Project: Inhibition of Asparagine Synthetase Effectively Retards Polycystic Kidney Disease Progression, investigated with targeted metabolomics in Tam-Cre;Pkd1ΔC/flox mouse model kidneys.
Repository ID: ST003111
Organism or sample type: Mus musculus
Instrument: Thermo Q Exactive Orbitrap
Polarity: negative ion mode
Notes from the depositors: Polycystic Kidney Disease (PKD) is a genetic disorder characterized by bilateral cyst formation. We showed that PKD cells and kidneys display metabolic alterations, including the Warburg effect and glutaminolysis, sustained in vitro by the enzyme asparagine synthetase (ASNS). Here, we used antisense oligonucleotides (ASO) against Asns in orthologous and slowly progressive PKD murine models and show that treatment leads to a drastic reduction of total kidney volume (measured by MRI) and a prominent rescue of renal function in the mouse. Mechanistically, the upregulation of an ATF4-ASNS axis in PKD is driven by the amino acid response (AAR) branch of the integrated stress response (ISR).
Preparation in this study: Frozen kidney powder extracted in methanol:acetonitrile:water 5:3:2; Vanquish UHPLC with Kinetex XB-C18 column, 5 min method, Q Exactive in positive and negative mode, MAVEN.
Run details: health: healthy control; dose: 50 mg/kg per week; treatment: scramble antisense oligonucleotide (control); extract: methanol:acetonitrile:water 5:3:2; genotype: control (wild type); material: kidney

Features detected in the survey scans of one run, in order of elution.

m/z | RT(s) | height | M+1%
371.138 | 204 | 9.3e4 | -
445.239 | 204 | 9.1e4 | -
397.254 | 204 | 7.9e4 | -
223.028 | 204 | 7.4e4 | -
173.046 | 204 | 4.9e5 | 7
478.294 | 204 | 2.1e5 | -
535.413 | 204 | 1.8e5 | -
669.299 | 204 | 1.4e5 | -
680.478 | 204 | 9.9e4 | 70
755.527 | 204 | 9.5e4 | 48
585.360 | 204 | 8.0e4 | -
112.999 | 204 | 6.2e4 | -
922.491 | 204 | 7.8e4 | -
97.328 | 205 | 7.9e4 | -
407.266 | 205 | 6.0e4 | -
240.077 | 205 | 1.1e5 | -
403.289 | 205 | 7.2e4 | -
136.863 | 205 | 1.0e5 | -
126.965 | 206 | 5.7e5 | -
135.971 | 206 | 6.0e4 | -
97.328 | 206 | 8.8e4 | -
515.282 | 206 | 7.5e4 | -
743.524 | 207 | 1.0e5 | -
116.925 | 207 | 1.8e5 | -
112.988 | 207 | 1.0e5 | -
366.217 | 208 | 1.0e5 | -
423.384 | 208 | 8.4e4 | -
97.328 | 208 | 8.2e4 | -
369.301 | 208 | 3.3e5 | 24
405.278 | 209 | 7.4e4 | -
261.985 | 209 | 6.3e4 | -
80.917 | 210 | 5.8e5 | -
106.041 | 210 | 4.2e5 | -
134.035 | 210 | 6.4e4 | -
136.892 | 210 | 7.8e5 | -
863.565 | 211 | 1.5e5 | -
366.223 | 212 | 2.5e5 | -
136.863 | 212 | 1.0e5 | -
97.328 | 213 | 7.3e4 | -
248.582 | 214 | 1.1e5 | -
389.292 | 214 | 1.9e5 | -
118.933 | 214 | 5.4e5 | -
78.919 | 214 | 5.3e5 | -
136.863 | 214 | 1.0e5 | -
453.271 | 214 | 7.0e4 | -
136.892 | 215 | 7.1e5 | -
80.917 | 215 | 5.5e5 | -
99.926 | 215 | 2.8e5 | -
389.326 | 215 | 1.5e5 | -
344.175 | 215 | 1.2e5 | -
570.466 | 215 | 1.2e5 | 44
367.358 | 215 | 1.5e5 | 27
366.217 | 215 | 7.4e4 | -
547.422 | 215 | 6.3e4 | -
536.406 | 216 | 7.8e4 | -
133.992 | 216 | 6.1e4 | -
106.041 | 216 | 5.0e5 | -
78.919 | 216 | 4.6e5 | -
118.933 | 217 | 7.4e5 | -
217.854 | 217 | 2.3e5 | -
107.923 | 217 | 7.9e4 | -
641.591 | 217 | 6.9e4 | -
83.025 | 218 | 7.4e5 | -
106.041 | 218 | 4.9e5 | -
201.957 | 218 | 2.5e5 | -
70.816 | 218 | 8.8e4 | -
87.009 | 218 | 3.8e5 | -
367.272 | 218 | 9.5e4 | -
591.321 | 218 | 8.9e4 | -
115.921 | 218 | 6.5e4 | -
589.469 | 218 | 5.8e5 | 36
319.241 | 218 | 5.4e5 | 22
345.282 | 218 | 7.6e4 | -
567.536 | 219 | 6.3e5 | 41
329.270 | 219 | 2.1e5 | -
68.174 | 219 | 1.3e5 | -
214.859 | 219 | 1.2e5 | -
401.141 | 219 | 9.1e4 | -
330.273 | 219 | 8.4e4 | -
864.448 | 219 | 6.2e4 | -
838.433 | 219 | 6.0e4 | -
523.349 | 219 | 1.8e5 | -
757.657 | 219 | 4.7e5 | 59
347.094 | 219 | 1.2e5 | -
822.438 | 219 | 9.1e4 | 42
383.190 | 219 | 8.3e4 | -
441.263 | 219 | 8.2e4 | -
656.459 | 219 | 6.9e4 | -
112.955 | 219 | 2.1e5 | -
380.256 | 219 | 1.9e5 | -
119.933 | 219 | 1.4e5 | -
130.944 | 219 | 1.1e5 | -
392.284 | 220 | 6.5e4 | -
99.926 | 220 | 5.1e5 | -
87.009 | 220 | 5.0e5 | -
429.213 | 221 | 1.0e5 | -
80.917 | 221 | 5.1e5 | -
342.173 | 221 | 1.5e5 | -
100.926 | 221 | 7.4e4 | -
200.986 | 221 | 6.1e4 | -
273.075 | 221 | 8.6e4 | -
88.004 | 221 | 5.3e5 | -
117.926 | 221 | 8.9e4 | -
309.280 | 222 | 5.4e5 | 28
156.945 | 222 | 6.4e5 | -
106.041 | 222 | 1.4e5 | -
136.863 | 222 | 1.3e5 | -
136.893 | 222 | 9.3e4 | -
426.187 | 222 | 6.7e4 | -
97.328 | 223 | 6.7e4 | -
83.025 | 223 | 6.9e5 | -
80.917 | 223 | 5.3e5 | -
269.249 | 223 | 8.7e4 | -
593.373 | 224 | 3.4e5 | -
116.933 | 224 | 2.5e5 | -
869.184 | 224 | 1.5e5 | 56
136.863 | 224 | 1.3e5 | -
97.066 | 224 | 1.3e5 | -
215.056 | 224 | 1.2e5 | -
867.186 | 224 | 1.2e5 | -
367.270 | 224 | 1.0e5 | -
185.046 | 224 | 8.4e4 | -
175.061 | 224 | 2.9e5 | -
100.934 | 224 | 2.6e5 | -
207.106 | 224 | 2.3e5 | -
474.388 | 224 | 1.5e5 | -
229.072 | 224 | 1.3e5 | -
275.114 | 224 | 1.1e5 | -
227.202 | 224 | 8.7e4 | -
677.449 | 224 | 8.5e4 | -
95.952 | 224 | 8.1e4 | -
331.140 | 224 | 7.5e4 | -
132.923 | 224 | 6.9e4 | -
585.529 | 224 | 6.9e4 | -
580.360 | 224 | 6.3e4 | -
169.087 | 224 | 6.3e4 | -
87.009 | 224 | 5.7e5 | -
132.868 | 224 | 5.3e5 | -
285.083 | 224 | 2.4e5 | -
259.119 | 224 | 1.8e5 | -
117.056 | 224 | 1.8e5 | -
143.071 | 224 | 1.5e5 | -
213.077 | 224 | 1.1e5 | -
453.271 | 224 | 1.1e5 | -
210.044 | 224 | 1.1e5 | -
261.098 | 224 | 8.9e4 | -
201.040 | 224 | 7.5e4 | -
425.364 | 224 | 6.9e4 | -
247.119 | 224 | 6.5e4 | -
846.438 | 224 | 6.4e4 | -
116.931 | 224 | 7.0e5 | -
116.932 | 224 | 3.6e5 | -
273.098 | 224 | 2.9e5 | -
257.103 | 224 | 1.7e5 | -
133.051 | 224 | 1.4e5 | -
418.300 | 224 | 1.2e5 | -
227.092 | 224 | 1.1e5 | -
248.582 | 224 | 1.1e5 | -
201.113 | 224 | 1.1e5 | -
461.349 | 224 | 8.8e4 | -
868.188 | 224 | 8.4e4 | -
241.217 | 224 | 7.7e4 | -
231.087 | 225 | 5.8e5 | 12
128.035 | 225 | 5.3e5 | -
425.185 | 225 | 3.6e5 | -
617.482 | 225 | 2.8e5 | 50
392.309 | 225 | 2.4e5 | -
329.288 | 225 | 2.2e5 | -
193.028 | 225 | 1.8e5 | -
72.993 | 225 | 1.5e5 | -
306.197 | 225 | 1.3e5 | -
243.087 | 225 | 1.3e5 | -
102.020 | 225 | 1.2e5 | -
168.034 | 225 | 1.1e5 | -
303.109 | 225 | 1.1e5 | -
866.464 | 225 | 1.0e5 | -
241.108 | 225 | 9.5e4 | -
219.087 | 225 | 9.3e4 | -
287.150 | 225 | 9.1e4 | -
760.513 | 225 | 9.1e4 | -
289.093 | 225 | 7.3e4 | -
772.529 | 225 | 7.3e5 | 64
782.498 | 225 | 7.2e5 | 45
103.004 | 225 | 7.0e5 | -
790.539 | 225 | 6.8e5 | 46
750.545 | 225 | 6.3e5 | 54
145.051 | 225 | 6.2e5 | -
117.019 | 225 | 6.0e5 | -
87.009 | 225 | 5.6e5 | -
159.066 | 225 | 5.5e5 | -
215.092 | 225 | 5.3e5 | 15
473.385 | 225 | 4.7e5 | -
313.079 | 225 | 4.2e5 | -
740.524 | 225 | 4.1e5 | 37
245.103 | 225 | 4.0e5 | -
75.009 | 225 | 3.9e5 | -
223.028 | 225 | 3.7e5 | -
786.529 | 225 | 3.6e5 | 46
788.545 | 225 | 3.5e5 | 56
467.287 | 225 | 3.3e5 | 28
129.056 | 225 | 3.1e5 | -
742.540 | 225 | 2.9e5 | 54
898.491 | 225 | 2.6e5 | 61
389.292 | 225 | 2.6e5 | -
806.498 | 225 | 2.4e5 | -
187.061 | 225 | 2.2e5 | -
203.056 | 225 | 2.2e5 | -
217.072 | 225 | 2.1e5 | -
819.496 | 225 | 2.1e5 | 38
115.040 | 225 | 2.1e5 | -
389.296 | 225 | 2.1e5 | -
103.040 | 225 | 2.0e5 | -
152.986 | 225 | 2.0e5 | -
902.522 | 225 | 2.0e5 | 64
389.326 | 225 | 1.9e5 | -
885.550 | 225 | 1.9e5 | 50
121.030 | 225 | 1.7e5 | -
713.495 | 225 | 1.7e5 | -
73.030 | 225 | 1.7e5 | -
171.066 | 225 | 1.6e5 | -
528.273 | 225 | 1.6e5 | 31
418.344 | 225 | 1.6e5 | -
419.320 | 225 | 1.6e5 | -
116.035 | 225 | 1.5e5 | -
273.134 | 225 | 1.5e5 | -
229.108 | 225 | 1.5e5 | -
271.119 | 225 | 1.3e5 | -
185.082 | 225 | 1.3e5 | -
259.082 | 225 | 1.3e5 | -
240.059 | 225 | 1.3e5 | -
80.280 | 225 | 1.3e5 | -
287.114 | 225 | 1.3e5 | -
199.098 | 225 | 1.3e5 | -
863.566 | 225 | 1.3e5 | -
346.993 | 225 | 1.3e5 | -
203.092 | 225 | 1.3e5 | -
736.528 | 225 | 1.3e5 | -
87.463 | 225 | 1.2e5 | -
90.059 | 225 | 1.2e5 | -
231.124 | 225 | 1.2e5 | -
222.121 | 225 | 1.2e5 | -
876.506 | 225 | 1.2e5 | 75
611.384 | 225 | 1.1e5 | -
289.129 | 225 | 1.1e5 | -
563.417 | 225 | 1.1e5 | -
245.067 | 225 | 1.1e5 | -
161.100 | 225 | 1.1e5 | -
301.129 | 225 | 1.1e5 | -
247.082 | 225 | 1.1e5 | -
403.288 | 225 | 1.0e5 | -
237.098 | 225 | 1.0e5 | -
97.328 | 225 | 1.0e5 | -
315.145 | 225 | 1.0e5 | -
257.139 | 225 | 9.0e4 | -
824.544 | 225 | 8.4e4 | -
132.030 | 225 | 8.3e4 | -
233.103 | 225 | 7.9e4 | -
171.048 | 225 | 7.8e4 | -
561.438 | 225 | 7.5e4 | -
202.047 | 225 | 7.5e4 | -
534.354 | 225 | 7.4e4 | -
752.524 | 225 | 7.3e4 | -
297.243 | 225 | 7.3e4 | -
345.155 | 225 | 7.2e4 | -
723.497 | 225 | 7.2e4 | -
417.322 | 225 | 6.9e4 | -
301.166 | 225 | 6.8e4 | -
331.176 | 225 | 6.8e4 | -
405.304 | 225 | 6.7e4 | -
160.062 | 225 | 6.6e4 | -
227.041 | 225 | 6.5e4 | -
130.051 | 225 | 6.4e4 | -
85.030 | 225 | 6.4e4 | -
173.118 | 225 | 6.4e4 | -
113.024 | 225 | 6.0e4 | -
830.592 | 225 | 7.5e5 | 45
788.523 | 225 | 6.4e5 | 50
299.099 | 225 | 5.4e5 | -
786.508 | 225 | 4.0e5 | 44
774.545 | 225 | 3.9e5 | 47
131.035 | 225 | 3.6e5 | -
701.594 | 225 | 3.5e5 | 45
714.508 | 225 | 3.2e5 | 47
165.041 | 225 | 3.0e5 | -
161.046 | 225 | 3.0e5 | -
770.513 | 225 | 2.8e5 | 49
383.317 | 225 | 2.6e5 | 26
201.077 | 225 | 2.6e5 | -
138.971 | 225 | 2.5e5 | -
808.513 | 225 | 2.4e5 | 34
123.902 | 225 | 2.4e5 | -
838.561 | 225 | 2.0e5 | 49
403.325 | 225 | 2.0e5 | 26
101.024 | 225 | 1.9e5 | -
189.077 | 225 | 1.8e5 | -
922.491 | 225 | 1.8e5 | 78
712.492 | 225 | 1.7e5 | -
737.536 | 225 | 1.7e5 | 33
140.986 | 225 | 1.7e5 | -
500.278 | 225 | 1.4e5 | -
217.108 | 225 | 1.3e5 | -
240.077 | 225 | 1.3e5 | -
127.040 | 225 | 1.1e5 | -
243.124 | 225 | 1.1e5 | -
407.265 | 225 | 9.6e4 | -
878.591 | 225 | 9.5e4 | 53
113.061 | 225 | 9.5e4 | -
794.547 | 225 | 9.3e4 | -
736.492 | 225 | 9.1e4 | -
99.045 | 225 | 9.0e4 | -
85.171 | 225 | 8.8e4 | -
317.161 | 225 | 8.6e4 | -
465.308 | 225 | 7.8e4 | -
926.521 | 225 | 7.8e4 | -
720.498 | 225 | 7.3e4 | -
131.071 | 225 | 7.3e4 | -
158.082 | 225 | 7.2e4 | -
297.120 | 225 | 7.0e4 | -
303.145 | 225 | 6.6e4 | -
317.124 | 225 | 6.4e4 | -
373.187 | 225 | 6.1e4 | -
850.560 | 225 | 7.5e5 | 51
747.566 | 225 | 5.6e5 | 49
804.576 | 225 | 4.9e5 | 41
892.608 | 225 | 3.5e5 | 52
816.532 | 225 | 2.7e5 | 51
854.592 | 225 | 2.4e5 | 57
816.576 | 225 | 2.0e5 | 51
890.592 | 225 | 2.0e5 | 58
874.597 | 225 | 1.9e5 | 46
814.560 | 225 | 1.6e5 | -
820.563 | 225 | 1.4e5 | 72
93.398 | 225 | 1.3e5 | -
877.215 | 225 | 1.2e5 | 67
848.582 | 225 | 1.1e5 | -
802.560 | 225 | 9.9e4 | -
792.576 | 225 | 8.8e4 | -
93.846 | 225 | 7.6e4 | -
96.065 | 225 | 7.4e4 | -
793.580 | 225 | 7.2e4 | -
872.581 | 225 | 6.0e4 | -
759.566 | 226 | 1.7e5 | 50
687.578 | 226 | 1.7e5 | -
888.576 | 226 | 1.6e5 | 75
579.357 | 226 | 1.5e5 | -
411.170 | 226 | 1.4e5 | -
582.378 | 226 | 9.0e4 | -
547.422 | 226 | 8.9e4 | -
134.897 | 226 | 8.0e4 | -
912.576 | 226 | 7.5e4 | -
84.621 | 226 | 6.1e4 | -
361.010 | 226 | 6.4e4 | -
173.082 | 226 | 2.1e5 | -
153.869 | 226 | 1.7e5 | -
568.362 | 226 | 1.5e5 | 33
155.866 | 226 | 1.1e5 | -
134.047 | 226 | 1.1e5 | -
187.098 | 227 | 2.0e5 | -
422.328 | 227 | 1.2e5 | -
554.346 | 227 | 8.2e4 | -
347.003 | 227 | 6.6e4 | -
602.347 | 227 | 6.2e5 | 33
450.359 | 227 | 5.2e5 | 29
160.936 | 227 | 4.1e5 | -
436.343 | 227 | 3.0e5 | 34
588.331 | 227 | 2.0e5 | 35
235.974 | 227 | 1.4e5 | -
236.971 | 227 | 1.1e5 | -
125.900 | 227 | 8.0e4 | -
144.923 | 227 | 8.0e4 | -
127.001 | 227 | 7.2e5 | -
89.024 | 227 | 6.7e5 | -
626.346 | 227 | 3.8e5 | 31
234.976 | 227 | 2.8e5 | -
201.026 | 227 | 2.8e5 | -
156.991 | 227 | 1.4e5 | -
612.331 | 227 | 1.2e5 | -
217.003 | 227 | 1.1e5 | -
315.181 | 227 | 7.6e4 | -
229.145 | 227 | 6.5e4 | -
187.010 | 227 | 6.5e4 | -
126.965 | 227 | 5.0e5 | -
171.103 | 228 | 3.0e5 | -
162.931 | 228 | 1.9e5 | -
243.160 | 228 | 6.7e4 | -
343.213 | 228 | 6.3e4 | -
122.970 | 228 | 7.2e5 | -
278.870 | 228 | 6.3e5 | -
118.924 | 228 | 3.2e5 | -
242.176 | 228 | 2.2e5 | -
280.866 | 228 | 2.2e5 | -
119.035 | 228 | 1.6e5 | -
201.893 | 228 | 1.6e5 | -
240.908 | 228 | 1.6e5 | -
180.941 | 228 | 1.5e5 | -
176.949 | 228 | 1.4e5 | -
185.118 | 228 | 1.2e5 | -
484.364 | 228 | 1.0e5 | -
279.870 | 228 | 9.3e4 | -
258.918 | 228 | 7.1e4 | -
